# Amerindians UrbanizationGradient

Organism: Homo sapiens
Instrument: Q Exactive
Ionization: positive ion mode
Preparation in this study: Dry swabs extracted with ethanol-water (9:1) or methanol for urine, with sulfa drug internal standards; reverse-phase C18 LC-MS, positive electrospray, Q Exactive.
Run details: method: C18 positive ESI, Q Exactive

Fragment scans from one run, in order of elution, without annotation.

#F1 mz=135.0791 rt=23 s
56.037, 2
68.037, 1
81.045, 1
83.024, 3
84.032, 11
93.045, 100
94.053, 83
95.056, 2
95.061, 3
107.086, 2
109.040, 1
135.079, 65

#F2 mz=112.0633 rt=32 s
56.965, 2
57.935, 2
59.931, 1
70.942, 43
71.941, 28
72.938, 1
78.999, 2
79.018, 4
79.997, 2
87.004, 2
88.004, 100
88.953, 22
89.002, 84
89.951, 4
90.001, 7
97.010, 61
98.007, 58
99.006, 4
106.015, 4
106.963, 6
107.013, 3

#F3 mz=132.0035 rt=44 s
56.965, 6
60.045, 2
71.930, 4
72.937, 100
79.018, 7
84.960, 5
86.097, 4
87.004, 3
87.044, 1
88.004, 8
88.023, 24
89.002, 4
90.948, 47
97.010, 9
97.028, 5
98.007, 3
99.003, 17
103.054, 4
105.070, 1
107.951, 4
108.958, 10
113.964, 62
115.964, 1
122.019, 34
125.961, 6

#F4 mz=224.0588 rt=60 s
58.066, 2
72.938, 2
73.029, 2
93.070, 1
95.049, 1
107.061, 3
107.086, 2
108.068, 10
113.964, 14
121.065, 1
121.101, 1
131.974, 5
132.959, 4
137.964, 6
141.959, 12
155.975, 24
156.982, 6
159.079, 1
159.946, 1
159.969, 17
165.056, 1
165.091, 1
169.064, 1
172.953, 2
174.993, 7
176.981, 2
177.956, 16
185.082, 36
186.090, 100
187.094, 19
188.096, 1
199.996, 5
200.972, 19
201.974, 2
207.139, 1
224.060, 63

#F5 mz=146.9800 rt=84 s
56.965, 3
64.928, 14
78.997, 2
80.114, 1
84.081, 2
84.960, 12
86.956, 8
86.964, 5
88.953, 18
91.054, 5
97.008, 11
97.991, 1
102.971, 2
103.041, 1
104.966, 2
105.070, 2
105.954, 8
105.966, 1
106.963, 2
117.070, 1
118.073, 1
119.086, 4
120.024, 5
121.966, 3
122.019, 12
122.970, 2
123.023, 7
123.965, 100
124.015, 74
124.974, 2
129.070, 2
130.008, 5
130.086, 1
142.026, 12
146.981, 6

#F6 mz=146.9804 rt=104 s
56.965, 3
64.928, 14
64.955, 1
83.013, 3
84.081, 1
84.960, 6
86.956, 3
86.964, 1
88.953, 6
91.054, 3
92.018, 2
97.008, 8
102.970, 1
105.070, 1
105.954, 9
117.070, 3
119.086, 3
120.024, 1
121.966, 3
122.019, 8
122.970, 3
123.023, 4
123.965, 100
124.015, 46
129.070, 4
130.008, 1
142.026, 6
146.981, 4

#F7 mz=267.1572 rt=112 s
59.050, 3
76.019, 3
99.044, 4
101.060, 5
136.062, 7
191.107, 8
202.897, 5
209.117, 13
210.762, 4
212.129, 4
220.907, 21
231.141, 5
249.148, 8
267.157, 100

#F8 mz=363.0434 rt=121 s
84.911, 2
84.960, 6
149.023, 1
180.045, 6
198.055, 3
208.040, 24
226.050, 15
231.995, 2
271.086, 3
274.107, 1
278.012, 3
289.097, 2
317.036, 7
318.097, 2
335.048, 33
336.051, 2
336.108, 2
344.054, 7
353.059, 100
354.062, 6
363.044, 50

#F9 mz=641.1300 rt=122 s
86.024, 2
98.089, 2
98.129, 2
180.044, 2
208.039, 9
279.091, 4
335.048, 25
353.059, 81
363.044, 42
371.070, 100
372.075, 5
381.054, 10
595.120, 13
613.131, 20

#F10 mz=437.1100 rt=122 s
67.007, 1
88.114, 1
92.049, 4
108.044, 9
124.087, 31
156.011, 21
204.044, 56
213.115, 2
279.060, 3
279.091, 100
280.093, 12
298.065, 12
307.069, 3
335.048, 9
353.060, 32
354.064, 2
371.070, 29
372.072, 3

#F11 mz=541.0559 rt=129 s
68.050, 1
92.050, 8
108.044, 16
116.028, 3
156.011, 100
157.015, 2
271.032, 58
272.034, 3

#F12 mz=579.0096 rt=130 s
58.995, 3
59.918, 2
63.893, 1
108.044, 4
156.012, 17
211.230, 2
231.995, 3
271.030, 12
272.001, 11
290.011, 13
308.987, 72
309.989, 3
326.990, 14
345.000, 100
346.000, 3
363.010, 30
485.305, 12
486.306, 3
536.928, 2
579.003, 13

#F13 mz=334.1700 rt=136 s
78.079, 2
81.070, 3
115.039, 2
120.058, 100
122.063, 2
123.117, 15
156.156, 2
185.834, 2
201.115, 21
228.103, 3
229.110, 61
230.113, 5
256.098, 9
275.152, 54
293.010, 3
302.138, 11
334.165, 78

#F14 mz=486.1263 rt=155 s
132.162, 2
160.930, 2
234.033, 2
279.113, 9
307.144, 4
308.151, 11
311.103, 3
323.141, 3
339.137, 4
340.142, 7
448.139, 2
458.096, 11
486.127, 100

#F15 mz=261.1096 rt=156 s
55.921, 4
90.977, 82
130.092, 5
154.941, 5
172.953, 27
175.028, 6
190.963, 5
219.100, 27
219.799, 4
220.103, 6
237.908, 10
261.110, 100

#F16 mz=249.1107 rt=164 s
84.960, 23
98.868, 6
202.960, 6
218.137, 6
226.923, 8
226.954, 6
249.110, 100

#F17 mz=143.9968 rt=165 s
56.965, 11
61.008, 1
62.929, 3
70.013, 14
79.018, 100
80.016, 2
81.014, 2
84.960, 42
88.023, 62
90.020, 1
91.028, 1
97.008, 2
97.028, 3
102.970, 10
103.956, 2
120.024, 4
120.981, 5
121.966, 23
122.019, 19

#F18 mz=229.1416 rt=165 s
57.034, 9
67.055, 17
71.050, 10
81.070, 20
84.960, 13
95.049, 14
95.086, 18
109.101, 26
125.096, 16
147.117, 11
166.000, 16
175.111, 10
229.142, 100

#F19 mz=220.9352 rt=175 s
90.977, 100
105.070, 3
117.070, 2
121.102, 3
123.080, 3
129.070, 5
131.086, 2
133.102, 2
135.081, 2
174.986, 8
175.028, 4
198.002, 4
198.019, 3
203.145, 2

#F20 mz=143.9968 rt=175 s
56.965, 9
62.930, 3
70.013, 13
79.018, 100
80.016, 1
81.014, 2
84.960, 30
88.023, 56
91.028, 1
97.008, 1
97.029, 2
102.970, 8
103.956, 2
120.024, 2
120.981, 4
121.966, 19
122.019, 15

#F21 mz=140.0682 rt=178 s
55.018, 1
56.965, 74
58.961, 2
74.097, 57
74.976, 1
75.100, 1
80.945, 1
81.070, 2
95.086, 4
97.065, 10
97.992, 3
98.984, 6
100.024, 1
114.089, 5
116.002, 3
116.966, 8
116.972, 1
123.081, 2
140.068, 100

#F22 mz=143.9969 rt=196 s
56.965, 10
61.008, 1
62.930, 2
70.013, 14
79.018, 100
80.016, 1
81.015, 2
84.960, 22
88.023, 56
90.020, 1
91.028, 1
97.008, 1
97.028, 2
102.970, 5
103.956, 1
120.024, 1
120.981, 2
121.966, 16
122.019, 12

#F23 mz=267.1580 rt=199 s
81.070, 12
87.044, 6
95.086, 5
97.065, 4
123.081, 5
123.117, 6
136.062, 6
143.095, 5
160.988, 3
163.111, 3
175.002, 3
193.138, 3
202.108, 6
209.117, 4
220.906, 7
244.264, 4
249.112, 4
249.148, 4
267.157, 100

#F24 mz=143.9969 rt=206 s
56.965, 11
61.008, 1
62.929, 2
70.013, 14
79.018, 100
80.016, 1
81.015, 1
84.960, 19
88.023, 55
91.028, 1
97.008, 1
97.029, 2
102.970, 5
103.956, 1
117.070, 2
120.024, 2
120.981, 2
121.966, 16
122.019, 12

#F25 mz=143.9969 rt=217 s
56.965, 10
62.929, 2
70.013, 15
79.018, 100
80.016, 1
81.015, 1
84.960, 14
88.023, 54
90.020, 1
91.028, 2
97.029, 2
102.970, 3
103.956, 1
120.024, 1
120.981, 1
121.966, 15
122.019, 10

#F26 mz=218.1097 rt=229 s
109.022, 1
128.951, 1
154.942, 2
172.953, 8
176.973, 1
190.963, 3
194.944, 1
195.969, 1
202.078, 1
203.086, 27
204.090, 1
215.084, 1
218.109, 100

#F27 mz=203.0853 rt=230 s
84.960, 32
102.970, 5
139.982, 13
143.997, 6
162.008, 26
163.003, 3
203.086, 100

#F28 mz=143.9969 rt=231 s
56.965, 10
62.930, 2
70.013, 14
79.018, 100
81.014, 1
84.960, 11
88.023, 51
91.028, 1
97.029, 2
102.970, 2
103.956, 1
120.981, 1
121.966, 12
122.019, 8

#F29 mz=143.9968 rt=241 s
56.965, 9
61.008, 1
62.929, 1
70.013, 15
79.018, 100
80.016, 1
81.015, 2
84.960, 7
88.023, 50
91.028, 1
97.028, 2
102.970, 2
103.956, 1
121.966, 11
122.019, 6

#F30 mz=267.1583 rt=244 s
53.062, 4
57.070, 6
59.050, 10
71.086, 5
81.070, 9
95.086, 10
99.044, 7
105.070, 6
109.101, 6
115.004, 4
117.069, 5
119.086, 7
136.062, 9
167.106, 5
191.107, 5
209.117, 11
249.148, 10
267.157, 100

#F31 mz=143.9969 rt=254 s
56.965, 10
61.008, 1
62.929, 2
70.013, 15
79.018, 100
80.016, 1
81.015, 2
84.960, 7
88.023, 51
91.028, 2
97.029, 2
102.970, 2
121.966, 10
122.019, 5

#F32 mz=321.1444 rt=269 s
66.986, 5
169.825, 6
321.145, 100

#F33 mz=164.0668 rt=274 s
58.024, 2
69.034, 3
69.070, 3
82.014, 6
91.055, 4
95.050, 3
95.085, 4
100.024, 100
105.034, 14
105.070, 4
107.060, 3
107.085, 4
116.966, 7
117.069, 3
118.035, 31
119.086, 5
123.040, 5
123.081, 4
131.049, 16
133.065, 5
135.081, 3
137.096, 4
139.982, 15
140.030, 30
140.983, 5
141.978, 4
142.026, 11
145.065, 3
151.191, 3
164.070, 4

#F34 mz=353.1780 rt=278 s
95.086, 4
151.911, 5
248.900, 5
268.097, 100
278.101, 5
286.107, 63
287.108, 5
288.928, 6
305.082, 8
316.086, 7
319.097, 10
328.102, 18
333.112, 58
336.124, 6
342.120, 33

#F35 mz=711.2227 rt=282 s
298.074, 2
316.086, 15
328.085, 3
334.096, 5
346.096, 2
360.076, 2
370.060, 5
388.071, 2
398.092, 100
399.095, 8
416.102, 31
417.105, 2
439.118, 2
711.223, 1

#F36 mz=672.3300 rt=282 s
268.097, 100
269.100, 6
286.107, 50
287.110, 3
314.138, 44
315.142, 4

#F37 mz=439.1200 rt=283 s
276.091, 1
292.085, 1
298.074, 5
316.086, 38
317.089, 2
328.085, 4
334.096, 13
342.066, 1
346.097, 4
360.075, 4
370.060, 9
388.071, 3
398.092, 100
399.094, 11
416.102, 32
417.106, 3
439.118, 2

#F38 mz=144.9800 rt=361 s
62.930, 17
103.956, 10
121.966, 100
144.982, 8

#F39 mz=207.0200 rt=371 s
59.050, 2
73.065, 28
83.061, 4
94.079, 2
95.061, 4
109.076, 2
115.964, 100
116.053, 5
122.072, 4
123.080, 3
123.092, 3
124.087, 5
133.975, 43
137.083, 8
148.087, 5
149.096, 4
150.066, 3
156.991, 12
160.057, 2
161.083, 3
164.094, 3
164.119, 3
165.078, 3
165.114, 13
165.991, 5
179.093, 3
184.002, 19
189.112, 2

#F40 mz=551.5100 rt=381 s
57.070, 3
71.086, 2
74.097, 13
81.070, 2
83.086, 1
87.044, 2
95.086, 3
97.101, 2
100.076, 2
109.101, 3
264.270, 2
281.295, 32
282.279, 100
282.309, 3
283.282, 6
295.275, 42
296.258, 85
296.292, 3
297.261, 4
299.305, 22
313.284, 17
522.158, 2
531.479, 2
551.508, 20
